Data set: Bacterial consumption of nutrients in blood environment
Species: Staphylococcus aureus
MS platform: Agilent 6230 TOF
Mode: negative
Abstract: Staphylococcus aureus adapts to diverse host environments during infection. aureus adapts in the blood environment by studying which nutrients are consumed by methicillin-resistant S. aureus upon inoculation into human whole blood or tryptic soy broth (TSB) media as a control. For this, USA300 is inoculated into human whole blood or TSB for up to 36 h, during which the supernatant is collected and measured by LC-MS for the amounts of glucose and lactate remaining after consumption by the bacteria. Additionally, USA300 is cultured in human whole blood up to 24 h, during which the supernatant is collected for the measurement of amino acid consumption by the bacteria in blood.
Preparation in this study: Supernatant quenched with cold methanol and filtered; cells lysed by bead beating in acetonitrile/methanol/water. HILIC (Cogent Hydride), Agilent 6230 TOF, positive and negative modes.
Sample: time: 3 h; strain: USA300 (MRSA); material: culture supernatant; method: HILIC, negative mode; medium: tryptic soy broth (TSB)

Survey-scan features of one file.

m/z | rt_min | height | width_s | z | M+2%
71.014 | 1.28 | 1.4e4 | 9 | - | -
479.159 | 1.28 | 1.3e4 | 4 | - | -
631.147 | 1.28 | 1.3e4 | 8 | - | -
144.062 | 1.28 | 1.2e4 | 7 | - | -
287.092 | 1.28 | 1.1e4 | 10 | - | -
860.311 | 1.28 | 1.1e4 | 12 | - | -
678.276 | 1.28 | 9.3e3 | 10 | - | -
882.291 | 1.28 | 7.8e3 | 6 | - | -
1054.014 | 1.28 | 7.5e3 | 6 | - | -
122.976 | 1.28 | 7.3e3 | 5 | - | -
632.229 | 1.28 | 6.6e3 | 15 | - | -
289.039 | 1.30 | 3.6e4 | 8 | - | -
183.039 | 1.30 | 2.2e4 | 8 | - | -
220.076 | 1.30 | 2.0e4 | 5 | - | -
691.232 | 1.30 | 2.0e4 | 8 | 1 | -
635.206 | 1.30 | 1.9e4 | 8 | 1 | -
171.019 | 1.30 | 1.7e4 | 5 | - | -
72.993 | 1.30 | 1.6e4 | 8 | - | -
75.008 | 1.30 | 1.5e4 | 9 | - | -
657.190 | 1.30 | 1.2e4 | 5 | - | -
713.220 | 1.30 | 1.2e4 | 4 | - | -
319.092 | 1.30 | 1.2e4 | 4 | - | -
225.008 | 1.30 | 1.1e4 | 6 | - | -
562.192 | 1.30 | 1.1e4 | 8 | - | -
916.343 | 1.30 | 9.9e3 | 9 | 1 | -
438.119 | 1.30 | 9.9e3 | 7 | - | -
130.952 | 1.30 | 7.9e3 | 9 | - | -
297.147 | 1.30 | 7.7e3 | 6 | - | -
813.261 | 1.30 | 7.2e3 | 10 | - | -
292.074 | 1.30 | 6.9e3 | 6 | - | -
199.968 | 1.32 | 3.1e4 | 6 | - | -
216.054 | 1.32 | 2.9e4 | 11 | - | -
619.210 | 1.32 | 2.3e4 | 8 | 1 | -
253.090 | 1.32 | 2.2e4 | 5 | - | -
116.034 | 1.32 | 1.3e4 | 8 | - | -
158.042 | 1.32 | 8.9e3 | 13 | - | -
230.056 | 1.32 | 8.2e3 | 6 | - | -
247.047 | 1.32 | 8.2e3 | 6 | - | -
802.308 | 1.32 | 7.8e3 | 8 | - | -
959.981 | 1.32 | 7.0e3 | 18 | - | -
262.087 | 1.33 | 3.4e4 | 4 | - | -
239.075 | 1.33 | 2.8e4 | 9 | - | -
189.949 | 1.33 | 2.7e4 | 6 | - | -
116.926 | 1.33 | 1.0e4 | 6 | - | -
130.928 | 1.33 | 9.6e3 | 6 | - | -
773.283 | 1.33 | 9.5e3 | 13 | - | -
217.049 | 1.35 | 4.8e4 | 8 | - | -
163.024 | 1.35 | 4.1e4 | 12 | - | -
130.047 | 1.35 | 3.1e4 | 10 | - | -
401.060 | 1.35 | 1.8e4 | 13 | - | -
219.065 | 1.35 | 1.7e4 | 6 | - | -
361.149 | 1.35 | 1.4e4 | 4 | - | -
633.246 | 1.35 | 7.3e3 | 6 | - | -
664.256 | 1.35 | 6.7e3 | 9 | - | -
787.296 | 1.35 | 6.2e3 | 6 | - | -
306.081 | 1.37 | 2.7e4 | 6 | - | -
733.288 | 1.37 | 2.0e4 | 22 | 1 | -
715.278 | 1.37 | 1.9e4 | 15 | 1 | -
281.080 | 1.37 | 1.6e4 | 7 | - | -
249.072 | 1.37 | 1.6e4 | 6 | - | -
390.166 | 1.37 | 1.5e4 | 6 | - | -
160.023 | 1.37 | 1.5e4 | 14 | - | -
149.008 | 1.37 | 1.5e4 | 15 | - | -
206.062 | 1.37 | 1.3e4 | 9 | - | -
345.096 | 1.37 | 1.3e4 | 9 | - | -
168.019 | 1.37 | 1.2e4 | 5 | - | -
225.052 | 1.37 | 1.2e4 | 4 | - | -
393.122 | 1.37 | 1.1e4 | 6 | - | -
490.165 | 1.37 | 9.3e3 | 8 | - | -
352.095 | 1.37 | 8.3e3 | 7 | - | -
844.317 | 1.37 | 7.4e3 | 8 | - | -
343.096 | 1.37 | 7.3e3 | 4 | - | -
632.239 | 1.37 | 7.0e3 | 6 | - | -
800.330 | 1.37 | 6.9e3 | 6 | - | -
297.144 | 1.37 | 6.5e3 | 14 | - | -
546.185 | 1.37 | 6.3e3 | 12 | - | -
102.019 | 1.37 | 6.1e3 | 7 | - | -
774.329 | 1.38 | 5.1e4 | 11 | 1 | 15
392.126 | 1.38 | 3.3e4 | 8 | - | -
378.153 | 1.38 | 2.5e4 | 11 | - | -
477.179 | 1.38 | 1.7e4 | 6 | - | -
598.268 | 1.38 | 9.0e3 | 7 | - | -
337.110 | 1.38 | 8.0e3 | 8 | - | -
429.154 | 1.38 | 7.9e3 | 7 | - | -
489.174 | 1.38 | 7.7e3 | 11 | - | -
362.147 | 1.40 | 3.1e4 | 9 | - | -
597.183 | 1.40 | 2.1e4 | 9 | 1 | -
296.058 | 1.40 | 1.5e4 | 11 | - | -
364.138 | 1.40 | 1.3e4 | 7 | - | -
525.163 | 1.40 | 1.3e4 | 7 | - | -
495.139 | 1.40 | 1.1e4 | 8 | - | -
441.198 | 1.40 | 1.0e4 | 8 | - | -
560.189 | 1.40 | 8.9e3 | 9 | - | -
872.311 | 1.40 | 8.3e3 | 8 | - | -
285.066 | 1.40 | 8.2e3 | 8 | - | -
502.192 | 1.40 | 8.0e3 | 8 | - | -
616.227 | 1.40 | 6.9e3 | 9 | - | -
441.116 | 1.40 | 6.6e3 | 9 | - | -
320.092 | 1.40 | 6.1e3 | 6 | - | -
588.198 | 1.42 | 3.2e4 | 10 | - | -
